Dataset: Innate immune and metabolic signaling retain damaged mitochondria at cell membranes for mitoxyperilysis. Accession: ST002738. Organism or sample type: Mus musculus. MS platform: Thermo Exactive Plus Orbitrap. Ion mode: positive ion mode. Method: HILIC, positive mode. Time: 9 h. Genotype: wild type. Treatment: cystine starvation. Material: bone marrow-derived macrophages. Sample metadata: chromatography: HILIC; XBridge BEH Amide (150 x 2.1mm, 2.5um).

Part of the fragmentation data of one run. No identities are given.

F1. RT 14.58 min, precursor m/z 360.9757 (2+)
Dominant (70-100%):
91.966
Major (30-70%):
55.990, 93.963, 129.018, 258.069
Minor (10-30%):
225.090
Trace (0-10%):
56.974, 57.070, 57.988, 60.081, 70.065, 95.962, 112.896, 127.033, 139.003, 155.829, 157.013, 164.017, 185.081, 205.593, 224.214, 317.143

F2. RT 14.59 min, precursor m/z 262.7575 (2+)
Dominant (70-100%):
112.896
Major (30-70%):
114.893
Minor (10-30%):
70.065
Trace (0-10%):
86.096

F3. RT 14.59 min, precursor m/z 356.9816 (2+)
Dominant (70-100%):
91.966
Minor (10-30%):
55.990
Trace (0-10%):
56.974, 59.597, 69.220, 77.000, 86.096, 98.115, 112.896, 117.547, 137.103, 138.697, 142.048, 142.405, 148.590, 164.497, 172.421, 180.019, 201.667, 229.471, 249.007, 262.598

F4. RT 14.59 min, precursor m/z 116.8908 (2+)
Dominant (70-100%):
116.891
Trace (0-10%):
59.049, 72.044, 72.081, 74.931, 100.112

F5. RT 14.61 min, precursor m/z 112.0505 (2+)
Dominant (70-100%):
112.051
Trace (0-10%):
69.045, 70.958, 94.040, 95.024, 98.007

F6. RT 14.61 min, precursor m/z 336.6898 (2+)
Dominant (70-100%):
112.896
Major (30-70%):
114.893

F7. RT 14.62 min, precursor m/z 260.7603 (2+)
Dominant (70-100%):
112.896

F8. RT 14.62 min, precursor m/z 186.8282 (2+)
Dominant (70-100%):
112.896
Trace (0-10%):
83.086, 88.022

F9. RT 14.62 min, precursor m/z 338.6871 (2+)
Dominant (70-100%):
112.896, 114.893
Trace (0-10%):
116.891

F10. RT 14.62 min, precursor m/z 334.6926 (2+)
Dominant (70-100%):
112.896

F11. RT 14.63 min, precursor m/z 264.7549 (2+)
Dominant (70-100%):
114.893
Major (30-70%):
112.896
Minor (10-30%):
116.891, 122.071
Trace (0-10%):
86.096, 144.048, 223.998, 242.009

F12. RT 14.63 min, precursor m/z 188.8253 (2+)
Dominant (70-100%):
112.896, 114.893
Trace (0-10%):
147.064, 165.021

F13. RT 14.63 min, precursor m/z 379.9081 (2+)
Dominant (70-100%):
112.896
Minor (10-30%):
114.893

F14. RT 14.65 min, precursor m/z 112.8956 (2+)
Dominant (70-100%):
112.896
Trace (0-10%):
70.065

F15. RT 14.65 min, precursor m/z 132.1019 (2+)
Dominant (70-100%):
86.096
Minor (10-30%):
90.903
Trace (0-10%):
69.070, 108.914, 132.102, 149.940

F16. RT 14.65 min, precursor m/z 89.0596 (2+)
Dominant (70-100%):
87.004, 89.060
Minor (10-30%):
72.937, 75.496, 90.948, 96.009, 108.958
Trace (0-10%):
59.031, 64.883, 71.940, 72.044, 74.998, 77.344, 77.999, 79.055, 84.003, 84.252, 84.501, 84.925, 86.506, 99.948, 104.063

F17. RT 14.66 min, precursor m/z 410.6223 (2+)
Dominant (70-100%):
112.896
Minor (10-30%):
114.893
Trace (0-10%):
91.622

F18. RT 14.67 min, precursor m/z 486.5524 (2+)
Dominant (70-100%):
112.896
Major (30-70%):
114.893
Trace (0-10%):
116.891, 186.828, 188.826, 262.758

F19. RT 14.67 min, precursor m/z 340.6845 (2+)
Dominant (70-100%):
114.893
Major (30-70%):
112.896
Minor (10-30%):
116.891
Trace (0-10%):
118.889

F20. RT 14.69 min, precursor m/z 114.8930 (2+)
Dominant (70-100%):
114.893
Trace (0-10%):
52.138, 59.049, 63.972, 64.763, 67.250, 69.526, 70.938, 72.199, 75.588, 77.828, 83.904, 84.053, 95.815, 99.035, 104.798, 107.907, 110.123

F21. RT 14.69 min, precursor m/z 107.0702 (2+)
Dominant (70-100%):
89.060
Trace (0-10%):
56.425, 56.627, 60.312, 62.005, 63.044, 64.813, 65.207, 70.504, 71.069, 77.324, 78.101, 79.054, 79.255, 83.521, 88.359, 91.054, 107.070, 111.706

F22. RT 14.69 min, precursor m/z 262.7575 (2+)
Dominant (70-100%):
112.896
Major (30-70%):
114.893
Trace (0-10%):
70.065, 86.096

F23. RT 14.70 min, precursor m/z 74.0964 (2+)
Dominant (70-100%):
74.096
Trace (0-10%):
74.060

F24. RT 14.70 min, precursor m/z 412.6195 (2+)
Dominant (70-100%):
112.896
Major (30-70%):
114.893
Trace (0-10%):
116.891, 188.826

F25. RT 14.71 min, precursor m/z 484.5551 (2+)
Dominant (70-100%):
112.896
Minor (10-30%):
114.893
Trace (0-10%):
186.828, 188.826, 260.760, 262.757

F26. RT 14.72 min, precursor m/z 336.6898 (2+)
Dominant (70-100%):
112.896
Major (30-70%):
114.893

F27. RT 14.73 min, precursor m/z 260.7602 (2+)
Dominant (70-100%):
112.896
Trace (0-10%):
98.096

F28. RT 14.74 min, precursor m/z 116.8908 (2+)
Dominant (70-100%):
116.891
Trace (0-10%):
51.597, 58.065, 71.068, 72.044, 72.081, 73.084, 74.931, 91.433, 91.623, 93.960, 100.076, 100.112

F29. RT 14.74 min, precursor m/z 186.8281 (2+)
Dominant (70-100%):
112.896
Minor (10-30%):
88.022, 139.058
Trace (0-10%):
72.081, 83.086, 84.044, 97.048, 98.060, 105.048, 109.101, 126.055, 127.058, 138.055, 144.066, 145.069, 169.069

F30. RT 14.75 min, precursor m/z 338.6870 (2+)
Dominant (70-100%):
112.896, 114.893
Trace (0-10%):
91.622, 116.891

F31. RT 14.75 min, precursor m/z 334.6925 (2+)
Dominant (70-100%):
112.896
Trace (0-10%):
70.065, 121.028, 203.082

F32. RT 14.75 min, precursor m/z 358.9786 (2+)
Dominant (70-100%):
91.966
Major (30-70%):
55.990
Minor (10-30%):
86.096, 93.963
Trace (0-10%):
56.974, 57.988, 72.081, 112.896, 132.102

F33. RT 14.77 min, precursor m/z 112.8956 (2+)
Dominant (70-100%):
112.896
Minor (10-30%):
70.065
Trace (0-10%):
50.128, 51.057, 62.031, 71.940, 72.618, 96.050, 96.081, 97.105, 107.607

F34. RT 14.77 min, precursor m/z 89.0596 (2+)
Dominant (70-100%):
87.004, 89.060
Major (30-70%):
72.937
Minor (10-30%):
72.044, 72.081, 74.998, 90.948, 96.009, 108.958
Trace (0-10%):
55.935, 58.029, 58.065, 63.426, 71.069, 75.496, 77.999, 78.291, 82.230, 82.479, 84.003, 84.501, 99.948

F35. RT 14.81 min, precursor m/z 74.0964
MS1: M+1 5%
Dominant (70-100%):
74.096
Trace (0-10%):
74.060

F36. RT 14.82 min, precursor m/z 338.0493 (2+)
Dominant (70-100%):
112.896, 114.893
Minor (10-30%):
71.037, 116.891, 182.081, 183.085
Trace (0-10%):
74.247, 91.621, 93.246, 108.395, 126.315, 153.238, 154.086, 171.986, 186.969, 191.066, 240.798, 245.116, 249.331, 254.606, 301.917, 358.019

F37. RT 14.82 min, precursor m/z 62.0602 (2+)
Dominant (70-100%):
62.060
Trace (0-10%):
57.546

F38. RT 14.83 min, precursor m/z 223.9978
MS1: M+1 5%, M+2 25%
Dominant (70-100%):
86.096
Minor (10-30%):
69.070
Trace (0-10%):
188.022, 189.006, 223.998

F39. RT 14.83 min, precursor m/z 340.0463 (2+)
Dominant (70-100%):
71.037, 112.896, 114.893
Major (30-70%):
73.034
Minor (10-30%):
50.083, 58.219, 64.243, 65.041, 70.065, 83.625, 83.801, 106.185, 111.341, 115.550, 153.375, 159.161, 219.700, 327.012, 342.326

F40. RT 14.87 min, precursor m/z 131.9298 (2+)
Dominant (70-100%):
86.096
Trace (0-10%):
69.070, 90.903

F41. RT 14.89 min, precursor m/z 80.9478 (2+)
Dominant (70-100%):
80.948
Trace (0-10%):
51.442, 53.881, 56.194, 57.159, 63.024, 64.997, 70.413, 71.033, 74.121, 78.093, 78.833, 88.475, 89.212, 94.962

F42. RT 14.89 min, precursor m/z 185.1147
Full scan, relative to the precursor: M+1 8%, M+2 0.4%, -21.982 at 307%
Dominant (70-100%):
185.115

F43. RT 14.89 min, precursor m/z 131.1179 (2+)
Dominant (70-100%):
131.118
Trace (0-10%):
56.050, 58.065, 70.065, 84.068, 84.081, 87.092, 88.076, 89.906, 113.107, 129.102

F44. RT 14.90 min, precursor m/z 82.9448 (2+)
Dominant (70-100%):
82.945
Trace (0-10%):
50.653, 51.162, 53.375, 54.188, 55.055, 55.133, 57.371, 73.700, 73.854, 75.598, 84.575, 89.702, 90.186, 91.620, 91.623, 96.370

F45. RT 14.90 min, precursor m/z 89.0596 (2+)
Dominant (70-100%):
87.004, 89.060
Major (30-70%):
72.937, 90.948
Minor (10-30%):
74.998, 75.496, 86.506, 96.009, 108.958
Trace (0-10%):
53.842, 65.992, 71.069, 71.940, 72.044, 77.999, 84.003, 84.501, 86.006, 86.521, 91.622, 92.053, 99.948

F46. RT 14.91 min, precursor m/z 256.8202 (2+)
Dominant (70-100%):
80.948
Major (30-70%):
82.945
Trace (0-10%):
138.907, 140.904

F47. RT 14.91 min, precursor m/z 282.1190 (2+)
Dominant (70-100%):
150.078
Minor (10-30%):
80.948
Trace (0-10%):
82.945, 136.076, 137.079

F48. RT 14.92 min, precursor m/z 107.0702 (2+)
Dominant (70-100%):
89.060
Minor (10-30%):
91.623
Trace (0-10%):
57.640, 63.725, 65.199, 73.400, 100.386, 100.601, 115.578, 119.783, 121.264

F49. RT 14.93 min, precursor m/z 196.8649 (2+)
Dominant (70-100%):
80.948

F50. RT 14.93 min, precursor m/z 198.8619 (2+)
Dominant (70-100%):
80.948
Major (30-70%):
82.945

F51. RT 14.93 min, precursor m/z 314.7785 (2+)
Dominant (70-100%):
80.948
Minor (10-30%):
82.945
Trace (0-10%):
138.907, 140.904, 196.865, 198.862

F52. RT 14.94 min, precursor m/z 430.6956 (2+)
Dominant (70-100%):
80.948
Minor (10-30%):
82.945, 138.906
Trace (0-10%):
140.904, 196.865, 198.862, 256.820

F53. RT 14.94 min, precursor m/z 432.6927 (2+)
Dominant (70-100%):
80.948
Major (30-70%):
82.945
Trace (0-10%):
138.907, 140.904, 196.865, 198.862, 200.859, 256.820

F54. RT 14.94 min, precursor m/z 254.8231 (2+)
Dominant (70-100%):
80.948
Trace (0-10%):
138.906

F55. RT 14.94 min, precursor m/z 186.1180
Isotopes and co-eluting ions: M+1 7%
Dominant (70-100%):
186.118
Trace (0-10%):
67.084, 72.325, 101.693, 124.149, 134.243, 134.445, 154.476, 167.288

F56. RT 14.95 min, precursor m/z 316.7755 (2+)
Dominant (70-100%):
80.948
Major (30-70%):
82.945
Trace (0-10%):
138.907, 140.904, 142.901, 198.862

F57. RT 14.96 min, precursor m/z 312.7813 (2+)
Dominant (70-100%):
80.948
Trace (0-10%):
138.907, 196.865

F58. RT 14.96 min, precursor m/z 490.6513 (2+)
Dominant (70-100%):
80.948
Major (30-70%):
82.945
Minor (10-30%):
138.906, 140.904, 196.865, 198.862
Trace (0-10%):
142.901, 200.859, 254.823, 256.820, 258.818

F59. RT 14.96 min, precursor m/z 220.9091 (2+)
Dominant (70-100%):
80.948
Trace (0-10%):
104.992

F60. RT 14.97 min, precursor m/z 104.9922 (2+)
Dominant (70-100%):
91.622
Major (30-70%):
53.116, 62.672, 72.885, 74.709, 80.140, 84.317, 88.677, 91.428, 101.576
